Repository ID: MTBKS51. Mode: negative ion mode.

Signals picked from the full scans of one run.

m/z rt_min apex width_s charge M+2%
118.991 11.94 8.1e0 8 - -
118.929 11.97 1.5e1 4 - -
128.874 11.97 4.1e0 5 - -
170.833 11.97 1.8e1 7 - -
162.980 11.97 1.6e1 4 - -
143.868 11.97 5.3e0 9 - -
816.494 11.98 3.0e0 4 - -
134.890 11.99 2.4e1 4 - -
162.839 11.99 2.0e1 7 - -
368.976 11.99 4.1e0 3 - -
129.871 11.99 4.1e0 5 - -
117.929 12.00 3.2e1 8 - -
145.936 12.00 8.1e0 5 - -
199.805 12.01 1.4e1 9 - -
197.852 12.01 7.1e0 4 - -
100.932 12.02 3.6e1 15 - -
216.858 12.02 1.1e1 4 - -
123.903 12.02 7.1e0 4 - -
101.932 12.02 1.1e1 2 - -
144.921 12.03 1.2e1 5 - -
208.824 12.03 5.5e0 5 - -
112.987 12.04 7.1e0 6 - -
178.978 12.05 7.7e0 8 - -
118.931 12.06 1.5e1 3 - -
160.845 12.07 1.9e1 8 - -
796.483 12.08 3.0e0 3 - -
206.971 12.09 1.6e1 5 - -
197.859 12.09 9.1e0 14 - -
122.898 12.09 4.1e0 5 - -
206.834 12.10 6.1e0 4 - -
159.869 12.11 1.2e1 6 - -
216.854 12.12 1.1e1 4 - -
114.932 12.13 9.4e0 9 - -
183.012 12.13 8.1e0 5 - -
164.835 12.13 1.0e1 10 - -
153.875 12.13 6.6e0 6 - -
713.169 12.13 3.0e0 5 - -
144.920 12.14 1.1e1 8 - -
325.187 12.14 5.1e0 4 - -
170.836 12.15 2.3e1 10 - -
